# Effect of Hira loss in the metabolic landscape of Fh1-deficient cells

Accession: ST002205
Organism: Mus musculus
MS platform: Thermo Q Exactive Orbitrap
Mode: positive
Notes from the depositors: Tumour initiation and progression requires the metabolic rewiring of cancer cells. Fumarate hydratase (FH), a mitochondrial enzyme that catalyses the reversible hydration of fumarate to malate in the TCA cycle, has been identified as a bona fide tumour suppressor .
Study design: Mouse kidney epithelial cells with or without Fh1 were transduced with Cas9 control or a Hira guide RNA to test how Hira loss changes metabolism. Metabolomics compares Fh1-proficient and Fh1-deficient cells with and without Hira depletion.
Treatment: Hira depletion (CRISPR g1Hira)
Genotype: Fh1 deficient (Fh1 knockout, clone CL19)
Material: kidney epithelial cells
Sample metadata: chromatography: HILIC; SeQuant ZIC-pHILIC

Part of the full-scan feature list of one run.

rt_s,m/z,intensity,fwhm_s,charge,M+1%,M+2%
208,107.049,1.4e6,7,-,-,-
208,404.217,9.1e5,9,1,34,-
208,732.553,8.4e5,17,1,58,-
208,212.081,8.3e5,52,-,-,-
208,505.221,7.5e5,9,-,-,-
208,77.038,7.3e5,7,-,-,-
208,237.087,6.9e5,9,-,-,-
208,494.083,6.9e5,8,-,-,-
208,91.054,6.3e5,7,-,-,-
208,339.620,6.2e5,13,-,-,-
208,136.022,5.4e5,131,-,-,-
208,193.095,4.9e5,6,-,-,-
208,294.154,4.8e5,16,-,-,-
208,331.164,4.4e5,7,-,-,-
208,496.080,4.4e5,5,-,-,-
208,168.113,4.1e5,27,-,-,-
208,556.363,3.9e5,6,-,-,-
208,119.073,3.5e5,6,-,-,-
208,392.287,3.3e5,6,-,-,-
208,253.264,2.8e5,15,-,-,-
209,758.568,1.0e6,9,1,31,-
209,786.599,6.5e5,9,-,-,-
209,148.075,5.1e5,7,-,-,-
209,226.082,4.3e5,6,-,-,-
209,270.148,4.1e5,15,-,-,-
209,104.061,3.4e5,8,-,-,-
209,421.199,3.4e5,10,-,-,-
209,210.050,3.0e5,6,-,-,-
210,86.096,2.1e6,7,-,-,-
210,250.051,1.3e6,19,-,-,-
210,506.205,6.7e5,9,-,-,-
210,492.086,6.7e5,9,-,-,-
210,119.089,6.6e5,6,-,-,-
210,280.121,4.9e5,16,-,-,-
210,166.065,4.4e5,8,-,-,-
210,158.154,3.8e5,16,-,-,-
210,166.105,3.7e5,7,-,-,-
210,252.125,3.5e5,9,-,-,-
210,383.204,2.2e5,14,-,-,-
212,203.102,8.9e5,8,-,-,-
212,446.219,5.3e5,7,-,-,-
212,185.092,4.1e5,15,-,-,-
212,436.197,4.0e5,8,-,-,-
213,79.021,2.1e6,22,-,-,-
213,281.140,1.5e6,7,-,-,-
213,137.081,5.7e5,5,-,-,-
213,280.144,4.5e5,5,-,-,-
213,144.085,3.9e5,29,-,-,-
213,355.157,3.3e5,6,-,-,-
213,410.183,3.1e5,13,-,-,-
214,356.154,8.3e5,10,-,-,-
214,298.166,7.7e5,7,-,-,-
214,227.139,4.4e5,17,-,-,-
214,231.133,4.0e5,23,-,-,-
214,425.178,4.0e5,14,-,-,-
214,326.198,3.2e5,7,-,-,-
214,98.983,3.0e5,12,-,-,-
214,232.129,2.6e5,9,-,-,-
214,461.138,2.6e5,14,-,-,-
214,258.081,2.5e5,7,-,-,-
214,130.159,2.5e5,12,-,-,-
214,139.098,2.5e5,5,-,-,-
214,190.050,2.4e5,5,-,-,-
214,91.054,2.3e5,3,-,-,-
216,656.251,4.9e5,27,-,-,-
216,298.114,2.9e5,8,-,-,-
216,101.060,2.9e5,14,-,-,-
216,235.154,2.6e5,10,-,-,-
216,254.140,2.4e5,6,-,-,-
217,215.102,4.5e5,23,-,-,-
217,113.090,3.6e5,27,-,-,-
217,332.005,3.5e5,22,-,-,-
217,275.103,3.2e5,17,-,-,-
217,205.143,3.0e5,17,-,-,-
217,177.055,2.9e5,15,-,-,-
217,165.102,2.9e5,22,-,-,-
217,146.027,2.3e5,26,-,-,-
217,188.092,2.1e5,13,-,-,-
217,447.160,2.1e5,7,-,-,-
219,253.179,2.3e5,23,-,-,-
219,258.153,2.1e5,24,-,-,-
219,220.182,2.1e5,17,-,-,-
220,74.097,2.0e6,109,-,-,-
220,428.275,1.1e6,21,1,26,-
220,372.065,5.9e5,15,-,-,-
220,279.159,5.3e5,27,-,-,-
220,111.055,4.7e5,36,-,-,-
220,374.062,4.6e5,20,-,-,-
220,151.096,3.4e5,34,-,-,-
220,385.196,2.1e5,26,-,-,-
221,315.158,1.3e6,20,1,12,-
221,202.217,9.7e5,16,1,17,-
221,158.081,6.6e5,19,-,-,-
221,98.983,4.4e5,16,-,-,-
221,141.113,3.9e5,24,-,-,-
221,323.174,3.4e5,24,-,-,-
221,139.050,3.4e5,20,-,-,-
221,196.080,3.3e5,38,-,-,-
221,414.259,3.3e5,21,-,-,-
221,284.196,3.1e5,19,-,-,-
221,140.011,2.8e5,23,-,-,-
221,271.165,2.7e5,9,-,-,-
221,136.087,2.4e5,22,-,-,-
222,262.165,1.5e6,15,1,12,-
222,212.112,3.9e5,16,-,-,-
222,232.118,3.2e5,19,-,-,-
222,486.280,2.9e5,12,-,-,-
222,156.138,2.5e5,21,-,-,-
222,128.082,2.2e5,22,-,-,-
223,331.201,3.6e5,22,-,-,-
226,285.180,3.6e5,19,-,-,-
226,183.078,2.5e5,24,-,-,-
226,200.173,2.3e5,6,-,-,-
226,159.028,2.1e5,9,-,-,-
227,148.097,1.4e6,13,-,-,-
227,144.102,8.3e5,19,-,-,-
227,268.140,5.0e5,9,-,-,-
227,332.999,3.6e5,22,-,-,-
227,128.071,3.1e5,10,-,-,-
227,261.159,2.9e5,21,-,-,-
227,172.097,2.6e5,15,-,-,-
227,146.081,2.6e5,15,-,-,-
227,212.117,2.4e5,16,-,-,-
227,242.158,2.3e5,17,-,-,-
227,221.138,2.1e5,21,-,-,-
228,286.201,3.6e5,22,-,-,-
228,111.092,2.3e5,6,-,-,-
228,136.062,2.1e5,20,-,-,-
229,228.097,1.3e6,13,1,13,-
229,111.117,4.3e5,23,-,-,-
229,129.066,4.0e5,24,-,-,-
229,245.149,2.7e5,8,-,-,-
229,289.139,2.5e5,29,-,-,-
230,112.050,1.5e6,13,-,-,-
230,161.092,7.6e5,15,-,-,-
230,100.076,2.9e5,22,-,-,-
230,174.992,2.3e5,24,-,-,-
230,224.185,2.3e5,26,-,-,-
231,76.076,9.0e5,12,-,-,-
231,439.185,4.0e5,14,-,-,-
232,129.102,1.7e6,9,-,-,-
232,685.202,2.5e5,34,-,-,-
234,193.095,4.2e5,13,-,-,-
234,193.155,2.7e5,7,-,-,-
235,132.093,6.1e5,14,-,-,-
235,132.116,3.0e5,15,-,-,-
236,132.095,1.4e6,15,-,-,-
236,132.062,3.7e5,9,-,-,-
236,106.086,2.8e5,21,-,-,-
236,199.180,2.8e5,8,-,-,-
236,344.227,2.7e5,9,-,-,-
237,396.168,8.3e5,54,1,14,-
237,444.270,4.6e5,18,-,-,-
237,87.093,3.7e5,7,-,-,-
237,359.217,2.8e5,7,-,-,-
237,462.096,2.7e5,9,-,-,-
238,262.143,5.9e5,54,-,-,-
238,261.144,4.3e5,6,-,-,-
238,154.086,2.3e5,24,-,-,-
238,229.126,2.1e5,10,-,-,-
239,505.221,5.8e5,32,-,-,-
239,98.984,2.8e5,8,-,-,-
239,236.073,2.8e5,18,-,-,-
241,241.079,1.8e6,15,1,14,-
241,132.110,7.0e5,12,-,-,-
241,212.079,5.9e5,58,-,-,-
241,339.620,4.1e5,18,-,-,-
241,461.138,2.9e5,5,1,33,-
241,326.159,2.3e5,21,-,-,-
242,79.021,2.3e6,34,-,-,-
242,150.058,1.7e6,9,-,-,-
242,421.199,3.7e5,7,-,-,-
242,165.102,3.4e5,5,-,-,-
242,259.092,2.8e5,9,-,-,-
242,730.536,2.5e5,9,-,-,-
243,171.076,2.3e6,10,-,-,-
243,350.192,8.2e5,14,-,-,-
243,321.201,2.7e5,14,-,-,-
243,212.117,2.6e5,8,-,-,-
243,202.071,2.5e5,13,-,-,-
243,94.065,2.5e5,12,-,-,-
243,96.064,2.4e5,14,-,-,-
243,86.099,2.3e5,16,-,-,-
243,222.170,2.2e5,13,-,-,-
243,406.222,2.2e5,8,-,-,-
244,220.101,6.7e5,13,-,-,-
244,452.167,3.6e5,12,-,-,-
244,184.060,2.8e5,12,-,-,-
244,201.087,2.6e5,14,-,-,-
244,205.120,2.4e5,9,-,-,-
244,388.254,2.4e5,8,-,-,-
245,88.076,1.4e6,30,-,-,-
245,204.113,6.2e5,9,-,-,-
245,191.102,3.9e5,12,-,-,-
245,192.066,2.8e5,9,-,-,-
245,237.169,2.3e5,13,-,-,-
245,248.169,2.2e5,9,-,-,-
246,209.092,9.7e5,13,-,-,-
246,84.044,5.8e5,10,-,-,-
246,98.983,4.2e5,17,-,-,-
246,239.148,3.0e5,10,-,-,-
246,210.112,2.8e5,8,-,-,-
246,140.011,2.8e5,12,-,-,-
246,385.101,2.5e5,13,-,-,-
246,319.140,2.4e5,23,-,-,-
246,156.102,2.4e5,23,-,-,-
247,86.060,6.1e5,17,-,-,-
247,168.113,3.0e5,9,-,-,-
247,112.076,2.7e5,12,-,-,-
247,126.103,2.6e5,14,-,-,-
247,136.062,2.2e5,7,-,-,-
247,242.158,2.2e5,17,-,-,-
247,275.258,2.2e5,9,-,-,-
247,130.159,2.2e5,9,-,-,-
249,216.098,1.6e6,10,-,-,-
249,157.097,5.9e5,20,-,-,-
249,374.063,3.4e5,6,-,-,-
249,232.118,3.2e5,7,-,-,-
249,686.199,2.9e5,3,-,-,-
249,148.060,2.9e5,13,-,-,-
249,372.065,2.9e5,8,-,-,-
249,125.107,2.8e5,12,-,-,-
249,535.301,2.7e5,19,-,-,-
249,145.049,2.5e5,3,-,-,-
249,243.149,2.5e5,6,-,-,-
249,229.154,2.5e5,7,-,-,-
249,284.196,2.4e5,10,-,-,-
249,271.166,2.2e5,12,-,-,-
250,217.118,7.8e5,22,-,-,-
250,428.275,7.6e5,13,-,-,-
250,141.066,6.4e5,21,-,-,-
250,332.185,3.9e5,9,-,-,-
250,405.199,3.9e5,6,-,-,-
250,111.117,3.4e5,14,-,-,-
250,101.060,2.8e5,9,-,-,-
250,122.081,2.6e5,8,-,-,-
250,183.078,2.5e5,14,-,-,-
250,302.138,2.4e5,6,-,-,-
251,118.074,4.1e5,16,-,-,-
251,169.097,2.8e5,7,-,-,-
251,111.092,2.4e5,5,-,-,-
251,332.170,2.3e5,29,-,-,-
252,407.205,2.3e5,23,-,-,-
253,300.201,2.6e5,19,-,-,-
254,130.086,1.3e6,22,-,-,-
254,371.217,7.1e5,44,-,-,-
254,288.191,6.1e5,10,-,-,-
254,338.160,4.8e5,16,-,-,-
254,402.212,4.2e5,10,-,-,-
254,371.236,3.8e5,20,-,-,-
254,275.103,3.3e5,9,-,-,-
254,89.071,3.2e5,10,-,-,-
254,358.186,3.1e5,8,-,-,-
256,462.096,3.8e5,5,-,-,-
256,135.101,2.9e5,32,-,-,-
256,112.051,2.3e5,7,-,-,-
257,132.096,2.1e6,8,-,-,-
257,118.100,5.0e5,15,-,-,-
257,118.072,4.8e5,12,-,-,-
257,132.092,3.5e5,12,-,-,-
258,118.080,1.0e6,30,-,-,-
258,118.094,7.9e5,12,-,-,-
258,176.139,7.0e5,15,-,-,-
258,132.112,5.5e5,10,-,-,-
258,80.050,4.6e5,15,-,-,-
258,118.052,4.2e5,10,-,-,-
259,460.099,9.2e5,40,-,-,-
259,82.065,4.2e5,6,-,-,-
259,193.095,3.7e5,13,-,-,-
259,522.378,3.0e5,19,-,-,-
259,248.170,3.0e5,15,-,-,-
260,422.184,6.8e5,52,-,-,-
260,339.620,4.7e5,7,-,-,-
260,132.110,3.6e5,13,-,-,-
261,132.098,2.2e6,12,-,-,-
261,133.099,1.5e6,13,-,-,-
261,132.109,1.0e6,12,-,-,-
261,320.181,7.6e5,14,-,-,-
261,211.069,7.1e5,16,-,-,-
261,174.132,6.0e5,14,-,-,-
261,410.183,3.9e5,5,-,-,-
261,332.170,3.9e5,6,-,-,-
263,370.233,1.5e6,43,-,-,-
263,458.102,9.5e5,21,1,14,-
263,344.192,6.6e5,9,-,-,-
263,134.109,6.5e5,14,-,-,-
263,280.121,5.4e5,27,-,-,-
263,438.178,5.1e5,53,-,-,-
263,115.075,3.8e5,17,-,-,-
263,158.117,3.1e5,24,-,-,-
263,372.249,2.3e5,15,-,-,-
264,336.147,6.2e5,61,-,-,-
264,172.060,4.8e5,21,-,-,-
264,171.076,3.5e5,8,-,-,-
264,344.227,3.3e5,6,-,-,-
264,484.253,2.8e5,7,-,-,-
264,212.074,2.5e5,25,-,-,-
265,190.097,3.8e5,71,-,-,-
266,174.185,2.5e5,10,-,-,-
267,248.149,1.1e6,15,-,-,-
267,212.111,4.2e5,26,-,-,-
267,148.060,3.6e5,13,-,-,-
267,280.139,2.9e5,21,-,-,-
267,318.154,2.7e5,12,-,-,-
268,137.046,4.5e5,13,-,-,-
268,205.037,2.2e5,12,-,-,-
268,208.108,2.1e5,7,-,-,-
269,88.076,1.4e6,7,-,-,-
269,269.088,2.8e5,6,-,-,-
269,212.118,2.6e5,13,-,-,-
271,135.027,1.5e6,6,-,-,-
271,169.097,3.3e5,9,-,-,-
271,212.075,3.1e5,10,-,-,-
271,128.082,2.7e5,7,-,-,-
272,191.085,7.3e5,14,-,-,-
272,394.188,5.5e5,24,-,-,-
272,235.080,4.6e5,40,-,-,-
272,98.983,3.9e5,17,-,-,-
272,194.048,3.7e5,14,-,-,-
272,420.168,3.0e5,16,-,-,-
272,210.112,2.2e5,14,-,-,-
272,258.153,2.1e5,7,-,-,-
273,151.058,1.7e6,14,-,-,-
273,164.092,6.0e5,14,-,-,-
273,478.055,4.6e5,14,-,-,-
273,114.066,4.1e5,62,-,-,-
273,227.114,3.0e5,19,-,-,-
273,389.173,2.8e5,9,-,-,-
273,175.071,2.7e5,9,-,-,-
273,105.037,2.3e5,6,-,-,-
273,74.023,2.2e5,5,-,-,-
274,88.076,1.8e6,5,-,-,-
274,102.055,1.4e6,14,-,-,-
274,87.026,7.5e5,10,-,-,-
274,462.227,2.2e5,9,-,-,-
275,532.268,1.7e6,14,1,27,-
275,270.148,3.1e5,20,-,-,-
276,151.055,7.9e5,13,-,-,-
276,320.145,5.0e5,23,-,-,-
276,134.031,4.0e5,13,-,-,-
276,388.189,3.1e5,9,-,-,-
276,133.027,2.2e5,6,-,-,-
278,106.049,5.3e5,12,-,-,-
278,298.096,4.1e5,30,-,-,-
278,151.064,3.9e5,15,-,-,-
278,150.070,3.0e5,8,-,-,-
278,166.053,3.0e5,15,-,-,-
279,476.058,5.0e5,15,-,-,-
279,205.082,4.0e5,20,-,-,-
279,180.102,2.6e5,19,-,-,-
279,212.115,2.5e5,30,-,-,-
279,447.160,2.4e5,21,-,-,-
280,382.200,1.2e6,113,-,-,-
280,74.060,5.7e5,13,-,-,-
280,148.043,3.8e5,7,-,-,-
281,342.138,2.7e5,7,-,-,-
282,356.279,2.5e5,7,-,-,-
283,424.186,7.3e5,90,-,-,-
283,98.984,3.9e5,9,-,-,-
285,205.107,3.0e5,7,-,-,-
285,242.158,2.1e5,44,-,-,-
286,138.055,3.0e5,23,-,-,-
287,88.076,1.7e6,14,-,-,-
287,119.016,3.8e5,13,-,-,-
288,250.988,2.3e5,11,-,-,-
289,213.123,9.8e5,130,-,-,-
289,414.259,5.4e5,12,-,-,-
289,151.096,3.6e5,51,-,-,-
289,271.165,3.6e5,12,-,-,-
289,229.118,3.3e5,15,-,-,-
289,185.092,3.3e5,55,-,-,-
289,432.279,2.1e5,11,-,-,-
289,360.047,2.1e5,12,-,-,-
290,446.167,3.9e5,43,-,-,-
290,205.087,3.8e5,8,-,-,-
290,136.062,2.4e5,44,-,-,-
290,146.027,2.2e5,9,-,-,-
292,79.021,1.9e6,25,-,-,-
292,428.275,8.4e5,67,-,-,-
292,118.065,5.5e5,16,-,-,-
292,276.196,5.5e5,72,-,-,-
292,409.186,5.4e5,12,-,-,-
292,144.081,4.9e5,14,-,-,-
292,372.065,4.6e5,43,-,-,-
292,286.201,4.2e5,103,-,-,-
292,177.055,4.1e5,13,-,-,-
292,374.062,4.1e5,47,-,-,-
292,170.117,4.1e5,20,-,-,-
292,332.005,3.4e5,71,-,-,-
292,246.124,3.4e5,16,-,-,-
292,99.055,3.0e5,54,-,-,-
292,235.154,2.7e5,42,-,-,-
292,142.097,2.2e5,6,-,-,-
293,88.076,1.6e6,14,-,-,-
293,159.092,9.1e5,15,-,-,-
293,146.060,8.7e5,14,-,-,-
293,587.307,4.1e5,14,-,-,-
293,285.180,3.5e5,48,-,-,-
293,206.094,3.1e5,14,-,-,-
293,186.113,2.2e5,15,-,-,-
